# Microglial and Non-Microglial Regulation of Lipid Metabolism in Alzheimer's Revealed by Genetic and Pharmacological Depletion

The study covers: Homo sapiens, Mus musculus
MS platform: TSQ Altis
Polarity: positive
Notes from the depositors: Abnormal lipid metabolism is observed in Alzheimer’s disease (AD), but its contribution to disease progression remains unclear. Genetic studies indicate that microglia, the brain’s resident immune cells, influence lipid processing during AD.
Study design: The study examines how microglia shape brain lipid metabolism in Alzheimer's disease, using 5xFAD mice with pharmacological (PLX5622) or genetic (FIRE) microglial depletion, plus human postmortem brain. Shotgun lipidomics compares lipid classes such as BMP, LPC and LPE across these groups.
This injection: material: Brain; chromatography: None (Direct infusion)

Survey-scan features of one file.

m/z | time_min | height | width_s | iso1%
731.9 | 0.53 | 7.9e5 | 4 | -
810.2 | 0.53 | 4.9e5 | 7 | -
564.0 | 0.53 | 4.7e5 | 4 | -
556.6 | 0.53 | 4.5e5 | 3 | -
534.4 | 0.53 | 4.3e5 | 7 | -
974.5 | 0.53 | 3.8e5 | 23 | -
617.2 | 0.54 | 9.7e5 | 6 | -
830.4 | 0.54 | 7.1e5 | 12 | -
688.1 | 0.54 | 6.5e5 | 4 | -
840.1 | 0.54 | 5.5e5 | 5 | -
609.2 | 0.54 | 5.1e5 | 14 | -
897.1 | 0.54 | 4.1e5 | 8 | -
746.6 | 0.54 | 1.0e6 | 6 | -
519.2 | 0.54 | 9.1e5 | 16 | -
747.2 | 0.54 | 8.8e5 | 6 | -
748.7 | 0.54 | 6.5e5 | 5 | -
554.8 | 0.54 | 5.5e5 | 6 | -
632.0 | 0.54 | 4.6e5 | 5 | -
583.4 | 0.54 | 4.5e5 | 2 | -
937.7 | 0.54 | 4.0e5 | 31 | -
884.6 | 0.54 | 3.7e5 | 22 | -
711.3 | 0.55 | 1.2e6 | 19 | -
650.4 | 0.55 | 6.4e5 | 26 | -
593.0 | 0.55 | 5.6e5 | 4 | -
656.8 | 0.55 | 5.5e5 | 13 | -
653.9 | 0.55 | 5.3e5 | 4 | -
587.7 | 0.55 | 4.7e5 | 7 | -
776.9 | 0.55 | 4.7e5 | 3 | -
927.7 | 0.55 | 4.5e5 | 8 | -
859.2 | 0.55 | 4.2e5 | 6 | -
996.1 | 0.55 | 3.8e5 | 9 | -
677.4 | 0.56 | 1.1e6 | 6 | -
676.5 | 0.56 | 8.4e5 | 4 | -
509.5 | 0.56 | 7.0e5 | 5 | -
585.2 | 0.56 | 5.7e5 | 39 | -
900.7 | 0.56 | 4.7e5 | 274 | -
596.6 | 0.56 | 4.4e5 | 3 | -
871.8 | 0.56 | 4.0e5 | 17 | -
970.7 | 0.56 | 3.8e5 | 15 | -
959.2 | 0.56 | 3.7e5 | 8 | -
622.9 | 0.56 | 3.6e5 | 5 | -
542.9 | 0.57 | 5.8e5 | 7 | -
934.8 | 0.57 | 5.5e5 | 9 | -
908.7 | 0.57 | 4.8e5 | 268 | -
735.1 | 0.57 | 4.1e5 | 6 | -
893.2 | 0.57 | 3.9e5 | 22 | -
912.8 | 0.57 | 3.6e5 | 23 | -
906.5 | 0.58 | 9.5e5 | 5 | -
612.7 | 0.58 | 8.6e5 | 6 | -
675.4 | 0.58 | 6.4e5 | 11 | -
611.2 | 0.58 | 6.1e5 | 273 | -
532.2 | 0.58 | 5.9e5 | 45 | -
805.1 | 0.58 | 5.6e5 | 16 | -
916.9 | 0.58 | 3.9e5 | 5 | -
861.2 | 0.58 | 3.8e5 | 14 | -
984.2 | 0.58 | 3.6e5 | 4 | -
571.3 | 0.59 | 8.4e5 | 9 | -
587.2 | 0.59 | 5.7e5 | 5 | -
620.9 | 0.59 | 5.6e5 | 17 | -
675.2 | 0.59 | 4.3e5 | 5 | -
600.3 | 0.59 | 1.1e6 | 3 | -
599.3 | 0.59 | 9.7e5 | 15 | -
879.2 | 0.59 | 8.0e5 | 4 | -
779.2 | 0.59 | 6.4e5 | 5 | -
880.6 | 0.59 | 6.2e5 | 278 | -
734.0 | 0.59 | 5.0e5 | 3 | -
994.6 | 0.59 | 4.0e5 | 24 | -
910.3 | 0.59 | 3.8e5 | 8 | 63
598.9 | 0.60 | 5.9e5 | 6 | -
836.7 | 0.60 | 5.6e5 | 9 | -
807.0 | 0.60 | 4.7e5 | 4 | -
942.6 | 0.60 | 4.1e5 | 23 | -
835.9 | 0.60 | 3.8e5 | 5 | -
958.0 | 0.60 | 3.7e5 | 10 | -
585.0 | 0.61 | 4.7e5 | 4 | -
570.8 | 0.61 | 4.7e5 | 3 | -
757.2 | 0.61 | 4.6e5 | 6 | -
830.6 | 0.61 | 4.2e5 | 10 | -
604.9 | 0.61 | 4.2e5 | 5 | -
951.3 | 0.61 | 3.9e5 | 7 | -
703.9 | 0.61 | 3.6e5 | 8 | -
552.8 | 0.62 | 9.0e5 | 3 | -
593.7 | 0.62 | 5.9e5 | 4 | -
691.0 | 0.62 | 5.4e5 | 4 | -
731.4 | 0.62 | 5.3e5 | 9 | -
896.1 | 0.62 | 5.1e5 | 3 | -
639.0 | 0.62 | 4.8e5 | 6 | -
868.7 | 0.62 | 4.8e5 | 4 | -
535.6 | 0.62 | 4.0e5 | 4 | -
969.0 | 0.62 | 4.0e5 | 15 | -
623.9 | 0.62 | 4.0e5 | 7 | -
902.4 | 0.62 | 3.9e5 | 6 | -
894.6 | 0.62 | 3.8e5 | 28 | -
577.7 | 0.62 | 3.8e5 | 7 | -
878.6 | 0.63 | 8.6e5 | 23 | -
848.6 | 0.63 | 7.1e5 | 40 | -
761.9 | 0.63 | 5.6e5 | 3 | -
809.5 | 0.63 | 5.5e5 | 24 | -
803.1 | 0.63 | 4.8e5 | 5 | -
555.9 | 0.63 | 4.4e5 | 4 | -
833.3 | 0.63 | 4.3e5 | 5 | -
828.1 | 0.63 | 4.1e5 | 3 | -
515.6 | 0.63 | 3.9e5 | 5 | -
858.4 | 0.64 | 6.9e5 | 4 | 72
877.6 | 0.64 | 4.9e5 | 13 | -
689.0 | 0.64 | 4.6e5 | 5 | -
759.7 | 0.64 | 4.5e5 | 5 | -
820.1 | 0.64 | 4.2e5 | 7 | -
690.0 | 0.64 | 4.0e5 | 13 | -
883.4 | 0.64 | 3.9e5 | 17 | -
546.3 | 0.64 | 1.2e6 | 2 | -
881.5 | 0.64 | 4.9e5 | 38 | -
822.4 | 0.64 | 4.9e5 | 13 | -
921.0 | 0.64 | 4.0e5 | 7 | -
996.1 | 0.64 | 3.8e5 | 3 | -
876.3 | 0.64 | 3.6e5 | 16 | -
523.0 | 0.65 | 1.7e6 | 8 | -
654.5 | 0.65 | 1.4e6 | 30 | -
653.4 | 0.65 | 8.9e5 | 264 | -
705.6 | 0.65 | 6.4e5 | 4 | -
619.4 | 0.65 | 5.5e5 | 8 | -
626.0 | 0.65 | 5.1e5 | 8 | -
865.8 | 0.65 | 4.9e5 | 7 | -
645.9 | 0.65 | 4.9e5 | 4 | -
864.9 | 0.65 | 4.8e5 | 5 | -
593.3 | 0.66 | 1.2e6 | 29 | -
756.1 | 0.66 | 1.1e6 | 2 | -
727.5 | 0.66 | 9.2e5 | 265 | -
726.4 | 0.66 | 4.8e5 | 28 | -
763.1 | 0.66 | 4.7e5 | 3 | -
938.4 | 0.66 | 4.5e5 | 15 | -
660.2 | 0.66 | 4.3e5 | 5 | -
557.9 | 0.66 | 4.2e5 | 5 | -
871.4 | 0.66 | 4.0e5 | 6 | -
540.5 | 0.66 | 3.9e5 | 9 | -
929.0 | 0.66 | 3.8e5 | 4 | -
989.9 | 0.66 | 3.6e5 | 13 | 90
919.3 | 0.67 | 6.6e5 | 3 | 77
654.9 | 0.67 | 6.6e5 | 7 | -
618.2 | 0.67 | 6.5e5 | 6 | -
851.7 | 0.67 | 4.6e5 | 4 | -
807.3 | 0.67 | 4.6e5 | 3 | -
583.8 | 0.67 | 4.4e5 | 8 | -
710.6 | 0.67 | 3.8e5 | 7 | -
605.3 | 0.68 | 8.2e5 | 269 | -
578.7 | 0.68 | 6.6e5 | 11 | -
752.1 | 0.68 | 5.6e5 | 8 | -
650.6 | 0.68 | 5.1e5 | 4 | -
609.0 | 0.68 | 5.0e5 | 5 | -
869.2 | 0.68 | 4.4e5 | 9 | -
667.1 | 0.68 | 4.1e5 | 3 | -
514.5 | 0.68 | 4.1e5 | 4 | -
899.5 | 0.68 | 3.8e5 | 21 | -
855.9 | 0.68 | 3.7e5 | 6 | -
783.5 | 0.69 | 2.3e6 | 2 | -
533.5 | 0.69 | 5.2e5 | 6 | -
507.0 | 0.69 | 5.1e5 | 18 | -
678.6 | 0.69 | 4.6e5 | 11 | -
967.4 | 0.69 | 4.4e5 | 29 | -
525.7 | 0.69 | 4.4e5 | 7 | -
623.6 | 0.69 | 4.1e5 | 4 | -
702.8 | 0.69 | 3.9e5 | 2 | -
709.1 | 0.69 | 3.8e5 | 4 | -
575.0 | 0.70 | 8.6e5 | 7 | -
876.6 | 0.70 | 6.8e5 | 8 | -
707.4 | 0.70 | 5.8e5 | 267 | -
875.5 | 0.70 | 5.2e5 | 51 | -
888.6 | 0.70 | 3.7e5 | 262 | -
807.5 | 0.71 | 1.0e6 | 6 | -
806.4 | 0.71 | 9.0e5 | 9 | -
633.2 | 0.71 | 8.2e5 | 7 | -
684.7 | 0.71 | 7.4e5 | 11 | -
829.8 | 0.71 | 4.4e5 | 7 | -
890.5 | 0.71 | 4.1e5 | 24 | -
837.1 | 0.71 | 3.9e5 | 9 | -
635.8 | 0.71 | 3.7e5 | 3 | -
638.4 | 0.72 | 7.7e5 | 14 | -
504.8 | 0.72 | 5.2e5 | 4 | -
914.6 | 0.72 | 4.8e5 | 26 | -
584.9 | 0.72 | 4.8e5 | 10 | -
719.4 | 0.72 | 4.7e5 | 271 | -
535.8 | 0.72 | 4.6e5 | 4 | -
971.9 | 0.72 | 4.4e5 | 8 | -
784.0 | 0.72 | 4.0e5 | 4 | -
753.5 | 0.73 | 1.1e6 | 6 | -
612.5 | 0.73 | 1.0e6 | 19 | -
663.5 | 0.73 | 6.0e5 | 12 | 65
896.1 | 0.73 | 5.2e5 | 4 | 88
897.6 | 0.73 | 5.2e5 | 263 | -
674.8 | 0.73 | 4.5e5 | 8 | -
597.7 | 0.73 | 4.5e5 | 5 | -
923.6 | 0.73 | 4.0e5 | 277 | -
867.6 | 0.73 | 3.6e5 | 3 | -
825.2 | 0.73 | 3.5e5 | 4 | -
569.4 | 0.74 | 9.2e5 | 39 | -
554.7 | 0.74 | 7.1e5 | 5 | -
840.2 | 0.74 | 6.3e5 | 7 | 62
939.9 | 0.74 | 6.2e5 | 10 | -
838.8 | 0.74 | 5.3e5 | 17 | -
588.7 | 0.74 | 5.2e5 | 7 | -
941.7 | 0.74 | 4.8e5 | 30 | 92
939.1 | 0.74 | 4.8e5 | 14 | -
620.0 | 0.74 | 4.1e5 | 5 | -
523.3 | 0.74 | 1.8e6 | 22 | -
716.7 | 0.74 | 6.6e5 | 7 | -
626.7 | 0.74 | 6.2e5 | 5 | -
732.4 | 0.74 | 6.0e5 | 14 | -
623.3 | 0.74 | 5.8e5 | 11 | -
761.8 | 0.74 | 5.3e5 | 9 | -
611.6 | 0.74 | 5.2e5 | 6 | -
778.9 | 0.74 | 5.1e5 | 9 | -
778.4 | 0.74 | 4.6e5 | 9 | -
543.9 | 0.74 | 4.0e5 | 12 | -
927.6 | 0.74 | 3.7e5 | 268 | -
631.2 | 0.75 | 5.6e5 | 5 | -
935.8 | 0.75 | 5.3e5 | 266 | -
753.2 | 0.75 | 5.2e5 | 5 | -
748.0 | 0.75 | 5.1e5 | 5 | -
572.6 | 0.75 | 5.0e5 | 4 | -
928.7 | 0.75 | 4.5e5 | 259 | -
520.0 | 0.75 | 4.2e5 | 13 | -
887.9 | 0.75 | 3.8e5 | 14 | -
985.7 | 0.75 | 3.7e5 | 10 | -
903.2 | 0.75 | 3.7e5 | 4 | -
560.3 | 0.76 | 8.2e5 | 4 | -
558.4 | 0.76 | 7.5e5 | 13 | 51
583.1 | 0.76 | 7.5e5 | 20 | -
735.3 | 0.76 | 5.3e5 | 3 | -
723.1 | 0.76 | 4.9e5 | 4 | -
926.8 | 0.76 | 4.7e5 | 8 | 84
832.8 | 0.76 | 4.6e5 | 5 | -
825.9 | 0.76 | 4.6e5 | 10 | -
873.5 | 0.76 | 4.4e5 | 260 | -
911.7 | 0.76 | 4.2e5 | 262 | -
971.6 | 0.76 | 3.7e5 | 6 | -
783.5 | 0.77 | 2.3e6 | 3 | 66
705.0 | 0.77 | 6.5e5 | 6 | -
556.1 | 0.77 | 5.1e5 | 7 | -
910.8 | 0.77 | 4.0e5 | 16 | -
950.7 | 0.77 | 3.7e5 | 259 | 87
916.7 | 0.77 | 3.6e5 | 19 | 82
754.1 | 0.78 | 1.2e6 | 4 | -
711.4 | 0.78 | 1.1e6 | 258 | -
587.3 | 0.78 | 8.6e5 | 16 | -
576.8 | 0.78 | 6.5e5 | 2 | -
578.8 | 0.78 | 5.6e5 | 9 | -
605.0 | 0.78 | 5.5e5 | 4 | -
585.8 | 0.78 | 5.5e5 | 5 | -
667.0 | 0.78 | 4.5e5 | 4 | -
939.5 | 0.78 | 4.1e5 | 6 | -
830.8 | 0.78 | 3.8e5 | 6 | -
835.7 | 0.79 | 9.4e5 | 3 | -
836.5 | 0.79 | 8.6e5 | 4 | 77
581.2 | 0.79 | 7.8e5 | 5 | -
759.7 | 0.79 | 6.0e5 | 6 | -
556.3 | 0.79 | 5.9e5 | 23 | -
541.2 | 0.79 | 5.7e5 | 38 | -
579.7 | 0.79 | 5.5e5 | 7 | -
748.3 | 0.79 | 5.4e5 | 2 | -
712.8 | 0.79 | 4.9e5 | 6 | -
750.0 | 0.79 | 4.8e5 | 12 | -
909.4 | 0.79 | 4.7e5 | 267 | -
943.3 | 0.79 | 3.9e5 | 7 | -
785.6 | 0.79 | 8.2e5 | 17 | -
996.6 | 0.79 | 7.2e5 | 8 | -
797.1 | 0.79 | 6.6e5 | 4 | -
838.1 | 0.79 | 5.6e5 | 5 | -
728.0 | 0.79 | 5.5e5 | 15 | -
883.3 | 0.79 | 4.3e5 | 8 | 74
926.1 | 0.79 | 4.2e5 | 6 | -
874.6 | 0.79 | 4.0e5 | 20 | -
998.4 | 0.79 | 3.9e5 | 10 | -
704.2 | 0.79 | 3.6e5 | 6 | -
554.4 | 0.80 | 6.6e5 | 5 | -
868.5 | 0.80 | 6.0e5 | 264 | -
870.7 | 0.80 | 5.9e5 | 13 | -
610.2 | 0.80 | 5.8e5 | 7 | -
632.6 | 0.80 | 5.8e5 | 5 | -
511.0 | 0.80 | 5.7e5 | 3 | -
869.5 | 0.80 | 5.7e5 | 5 | -
555.4 | 0.80 | 5.7e5 | 5 | -
866.7 | 0.80 | 5.2e5 | 259 | -
824.8 | 0.80 | 5.0e5 | 7 | -
894.3 | 0.80 | 4.3e5 | 12 | -
832.3 | 0.80 | 3.7e5 | 8 | -
983.7 | 0.80 | 3.7e5 | 15 | -
643.3 | 0.81 | 1.2e6 | 4 | -
701.3 | 0.81 | 8.4e5 | 6 | -
648.9 | 0.81 | 5.9e5 | 10 | -
558.0 | 0.81 | 4.6e5 | 8 | -
583.9 | 0.81 | 4.5e5 | 13 | -
958.7 | 0.81 | 4.5e5 | 13 | -
735.0 | 0.81 | 4.4e5 | 5 | -
902.7 | 0.81 | 4.3e5 | 23 | -
580.9 | 0.81 | 3.8e5 | 2 | -
914.7 | 0.81 | 3.7e5 | 256 | -
943.7 | 0.82 | 1.1e6 | 3 | 82
679.7 | 0.82 | 7.9e5 | 3 | -
935.0 | 0.82 | 5.3e5 | 3 | -
534.2 | 0.82 | 4.9e5 | 27 | -
898.5 | 0.82 | 4.9e5 | 22 | -
907.3 | 0.82 | 4.6e5 | 6 | -
533.5 | 0.82 | 3.7e5 | 5 | -
863.6 | 0.82 | 3.6e5 | 15 | -
597.2 | 0.83 | 7.8e5 | 15 | -
598.3 | 0.83 | 6.9e5 | 20 | -
780.7 | 0.83 | 6.9e5 | 5 | -
721.2 | 0.83 | 5.2e5 | 260 | -
903.6 | 0.83 | 4.5e5 | 10 | -
827.1 | 0.83 | 4.5e5 | 4 | -
866.2 | 0.83 | 3.9e5 | 10 | -
536.3 | 0.84 | 5.1e5 | 12 | -
540.2 | 0.84 | 4.8e5 | 36 | -
731.1 | 0.84 | 4.7e5 | 5 | -
773.0 | 0.84 | 4.5e5 | 7 | -
853.0 | 0.84 | 4.2e5 | 23 | -
568.0 | 0.84 | 4.1e5 | 8 | -
663.1 | 0.84 | 3.6e5 | 4 | -
705.4 | 0.84 | 9.1e5 | 55 | -
588.3 | 0.84 | 5.0e5 | 26 | -
778.5 | 0.84 | 5.0e5 | 257 | -
825.7 | 0.84 | 4.8e5 | 8 | -
966.7 | 0.84 | 4.7e5 | 280 | -
608.5 | 0.84 | 4.6e5 | 3 | -
560.6 | 0.84 | 3.7e5 | 5 | -
964.7 | 0.84 | 3.6e5 | 24 | 77
897.9 | 0.84 | 3.5e5 | 6 | -
786.5 | 0.85 | 1.3e6 | 4 | -
787.6 | 0.85 | 1.3e6 | 2 | -
537.3 | 0.85 | 1.2e6 | 18 | -
507.2 | 0.85 | 6.7e5 | 16 | -
665.4 | 0.85 | 5.3e5 | 256 | -
934.6 | 0.85 | 5.0e5 | 251 | -
755.9 | 0.85 | 4.7e5 | 5 | -
636.9 | 0.85 | 4.7e5 | 5 | -
604.1 | 0.85 | 4.5e5 | 8 | -
884.5 | 0.85 | 4.1e5 | 251 | -
620.1 | 0.85 | 4.0e5 | 10 | -
525.9 | 0.85 | 3.8e5 | 3 | -
989.6 | 0.85 | 3.8e5 | 251 | -
971.1 | 0.85 | 3.8e5 | 14 | -
852.1 | 0.85 | 3.7e5 | 8 | -
970.6 | 0.85 | 3.6e5 | 255 | -
815.5 | 0.86 | 1.0e6 | 259 | -
586.4 | 0.86 | 7.3e5 | 20 | -
584.4 | 0.86 | 6.7e5 | 7 | -
892.8 | 0.86 | 4.8e5 | 3 | -
748.0 | 0.86 | 4.3e5 | 6 | -
845.6 | 0.86 | 4.1e5 | 254 | -
720.3 | 0.86 | 4.1e5 | 260 | -
543.1 | 0.87 | 9.7e5 | 3 | -
952.8 | 0.87 | 6.7e5 | 252 | -
922.4 | 0.87 | 6.2e5 | 16 | -
645.3 | 0.87 | 5.6e5 | 4 | -
729.2 | 0.87 | 5.6e5 | 5 | -
850.7 | 0.87 | 5.1e5 | 3 | -
558.8 | 0.87 | 4.8e5 | 8 | -
555.5 | 0.87 | 4.7e5 | 9 | -
924.7 | 0.87 | 4.3e5 | 266 | -
856.8 | 0.87 | 3.7e5 | 8 | -
886.5 | 0.87 | 3.7e5 | 253 | -
719.7 | 0.87 | 3.7e5 | 8 | -
638.0 | 0.87 | 3.5e5 | 4 | -
651.3 | 0.88 | 1.2e6 | 257 | -
547.7 | 0.88 | 4.2e5 | 4 | -
855.1 | 0.88 | 4.2e5 | 5 | -
666.7 | 0.88 | 4.1e5 | 5 | -
885.4 | 0.88 | 3.8e5 | 264 | -
927.0 | 0.88 | 3.6e5 | 8 | -
515.6 | 0.89 | 9.0e5 | 9 | -
514.3 | 0.89 | 7.5e5 | 16 | -
867.6 | 0.89 | 6.9e5 | 249 | -
535.3 | 0.89 | 5.9e5 | 16 | -
910.4 | 0.89 | 4.1e5 | 265 | -
872.6 | 0.89 | 4.0e5 | 273 | -
658.5 | 0.90 | 2.2e6 | 2 | -
659.6 | 0.90 | 1.6e6 | 4 | -
661.4 | 0.90 | 1.3e6 | 5 | -
571.8 | 0.90 | 6.4e5 | 8 | -
580.3 | 0.90 | 6.2e5 | 11 | -
762.5 | 0.90 | 6.1e5 | 36 | -
663.4 | 0.90 | 6.1e5 | 251 | -
656.9 | 0.90 | 6.1e5 | 4 | -
557.3 | 0.90 | 5.6e5 | 23 | -
758.0 | 0.90 | 5.5e5 | 3 | -
869.7 | 0.90 | 4.8e5 | 3 | -
666.2 | 0.90 | 4.6e5 | 265 | -
662.0 | 0.90 | 4.5e5 | 4 | -
544.3 | 0.90 | 1.1e6 | 5 | -
824.4 | 0.90 | 7.6e5 | 7 | -
823.3 | 0.90 | 7.4e5 | 250 | -
822.6 | 0.90 | 7.0e5 | 21 | -
821.8 | 0.90 | 5.9e5 | 4 | -
898.8 | 0.90 | 4.7e5 | 249 | -
831.2 | 0.90 | 4.4e5 | 8 | -
826.2 | 0.90 | 4.2e5 | 4 | -
753.1 | 0.90 | 3.9e5 | 6 | -
956.8 | 0.90 | 3.8e5 | 6 | 85
600.1 | 0.91 | 9.8e5 | 6 | -
745.7 | 0.91 | 6.9e5 | 251 | -
